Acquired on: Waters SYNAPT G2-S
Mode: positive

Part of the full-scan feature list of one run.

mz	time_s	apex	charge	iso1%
594.3683	22	5.5e3	-	-
700.5554	22	5.4e3	-	-
716.5493	22	5.4e3	-	-
579.3572	22	5.1e3	-	-
672.5235	22	5.0e3	-	-
928.6910	22	5.0e3	-	-
964.5800	22	4.9e3	-	-
473.2630	22	4.9e3	-	-
661.4072	22	4.9e3	-	-
656.5292	22	4.9e3	-	-
474.8618	22	4.9e3	-	-
628.4980	22	4.9e3	-	-
533.3152	22	4.9e3	-	-
702.4973	22	4.8e3	-	-
792.5651	22	4.8e3	-	-
730.5649	22	4.8e3	-	-
483.3710	22	4.8e3	-	-
772.4663	22	4.7e3	-	-
726.4448	22	4.7e3	-	-
482.3675	22	4.7e3	-	-
441.3198	22	4.7e3	-	-
686.5401	22	4.7e3	-	-
194.9354	22	4.7e3	-	-
584.9273	22	4.7e3	2	89
684.5612	22	4.6e3	-	-
570.4571	22	4.6e3	-	-
491.3046	22	4.5e3	-	-
502.3730	22	4.5e3	-	-
828.6014	22	4.5e3	-	-
642.5141	22	4.5e3	-	-
535.3982	22	4.5e3	-	-
601.3717	22	4.3e3	-	-
784.5763	22	4.3e3	-	-
810.5540	22	4.3e3	-	-
513.3855	22	4.2e3	-	-
746.5599	22	4.2e3	-	-
577.3408	22	4.1e3	-	-
732.4444	22	4.1e3	-	-
584.3569	22	4.1e3	-	-
760.5756	22	4.0e3	-	-
740.5496	22	4.0e3	-	-
740.4619	22	4.0e3	-	-
506.3153	22	3.8e3	-	-
721.5044	22	3.6e3	-	-
711.5022	22	3.6e3	-	-
684.4158	22	3.6e3	-	-
391.2105	22	3.5e3	-	-
576.4825	22	3.5e3	-	-
640.5343	22	3.5e3	-	-
548.8987	22	3.4e3	-	-
872.6262	22	3.3e3	-	-
1008.6064	22	3.1e3	-	-
383.1992	23	2.2e6	1	23
251.1024	23	5.0e5	1	13
365.1886	23	3.6e5	1	23
461.2434	23	2.7e5	1	28
439.2615	23	1.7e5	1	30
477.2172	23	1.3e5	1	30
149.0234	23	1.2e5	1	9
372.2426	23	6.3e4	1	28
228.2683	23	4.2e4	1	15
191.0814	23	3.8e4	1	12
358.9793	23	3.7e4	1	20
453.1665	23	3.5e4	1	27
256.2996	23	3.2e4	1	18
288.2893	23	2.8e4	1	18
415.2107	23	2.8e4	1	28
752.5860	23	2.6e4	1	49
250.1253	23	2.5e4	-	-
173.0709	23	2.3e4	-	-
116.0707	23	2.3e4	-	-
324.2428	23	2.3e4	1	24
796.6126	23	2.2e4	1	45
358.2271	23	1.8e4	1	34
295.1938	23	1.8e4	-	-
323.2252	23	1.7e4	-	-
804.4869	23	1.7e4	1	55
415.0416	23	1.7e4	1	31
269.0990	23	1.7e4	1	22
316.3206	23	1.6e4	-	-
284.3309	23	1.5e4	-	-
368.4245	23	1.5e4	1	29
121.0285	23	1.4e4	-	-
119.0856	23	1.4e4	-	-
353.9849	23	1.3e4	-	-
572.4334	23	1.3e4	1	30
415.2520	23	1.2e4	-	-
608.3863	23	1.2e4	-	-
832.5020	23	1.2e4	1	44
233.0917	23	1.2e4	-	-
936.5655	23	1.2e4	1	58
244.2631	23	1.2e4	-	-
360.3232	23	1.1e4	-	-
268.1358	23	1.1e4	-	-
133.0859	23	1.1e4	-	-
371.2270	23	1.1e4	-	-
476.3056	23	1.1e4	-	-
459.2786	23	1.0e4	-	-
207.0762	23	1.0e4	-	-
445.3667	23	1.0e4	1	36
327.2014	23	1.0e4	-	-
201.0657	23	9.9e3	-	-
547.3302	23	9.5e3	1	47
672.4100	23	9.3e3	1	48
503.3046	23	9.3e3	-	-
876.5282	23	9.2e3	1	61
332.3304	23	9.0e3	-	-
647.4111	23	9.0e3	-	-
722.5034	23	9.0e3	1	49
700.4231	23	8.9e3	-	-
443.2672	23	8.8e3	-	-
430.3867	23	8.6e3	-	-
367.1673	23	8.6e3	-	-
177.1121	23	8.5e3	-	-
652.4090	23	8.3e3	-	-
980.5920	23	8.1e3	1	76
748.5380	23	8.0e3	1	49
530.2328	23	7.8e3	-	-
284.2942	23	7.8e3	-	-
591.3560	23	7.7e3	1	55
411.3610	23	7.7e3	-	-
369.3832	23	7.5e3	-	-
355.9807	23	7.5e3	-	-
820.4977	23	7.5e3	1	68
303.3041	23	7.2e3	-	-
323.1785	23	7.1e3	-	-
860.6642	23	6.9e3	1	52
422.2923	23	6.8e3	-	-
612.3708	23	6.6e3	-	-
540.9008	23	6.5e3	2	64
402.3566	23	6.5e3	-	-
266.1721	23	6.3e3	-	-
460.2706	23	6.2e3	-	-
996.6025	23	6.1e3	1	76
413.2408	23	6.1e3	-	-
311.1664	23	6.1e3	-	-
130.1589	23	6.0e3	-	-
484.3824	23	6.0e3	-	-
1024.6173	23	6.0e3	1	63
728.5860	23	5.9e3	-	-
788.6066	23	5.8e3	-	-
89.0599	23	5.8e3	-	-
584.4740	23	5.8e3	-	-
240.2320	23	5.8e3	-	-
766.5286	23	5.8e3	1	55
744.5806	23	5.7e3	-	-
353.2657	23	5.6e3	-	-
747.5296	23	5.6e3	2	62
136.0394	23	5.5e3	-	-
628.3837	23	5.5e3	-	-
296.2113	23	5.5e3	-	-
410.0469	23	5.5e3	-	-
336.3254	23	5.2e3	-	-
683.4239	23	5.2e3	-	-
272.2944	23	5.2e3	-	-
649.2081	23	5.2e3	-	-
221.1380	23	5.1e3	-	-
685.4654	23	5.1e3	-	-
832.6328	23	5.1e3	-	-
173.1323	23	5.1e3	-	-
637.3039	23	5.0e3	-	-
352.1929	23	5.0e3	-	-
568.3455	23	4.9e3	-	-
948.7165	23	4.8e3	-	-
658.5084	23	4.8e3	-	-
226.1798	23	4.8e3	-	-
147.0553	23	4.8e3	-	-
325.2270	23	4.6e3	-	-
311.2936	23	4.6e3	-	-
1040.6274	23	4.5e3	-	-
614.4820	23	4.5e3	-	-
505.3105	23	4.5e3	-	-
606.9401	23	4.5e3	2	94
531.2367	23	4.5e3	-	-
641.4410	23	4.4e3	-	-
283.1742	23	4.3e3	-	-
645.3956	23	4.2e3	-	-
549.3368	23	4.2e3	-	-
1068.6431	23	4.2e3	-	-
727.4491	23	4.1e3	-	-
612.5029	23	4.1e3	-	-
516.2425	23	4.1e3	-	-
145.0760	23	4.0e3	-	-
507.3215	23	4.0e3	-	-
876.6585	23	3.9e3	-	-
787.4605	23	3.9e3	-	-
597.4158	23	3.9e3	-	-
395.2053	23	3.8e3	-	-
198.1851	23	3.8e3	-	-
180.1745	23	3.7e3	-	-
650.9663	23	3.7e3	2	86
163.1480	23	3.7e3	-	-
388.2527	23	3.6e3	-	-
628.9532	23	3.5e3	2	92
621.3676	23	3.5e3	-	-
561.0927	23	3.5e3	-	-
992.7425	23	3.4e3	-	-
555.2971	23	3.3e3	-	-
362.3025	23	3.3e3	-	-
282.2786	23	3.2e3	-	-
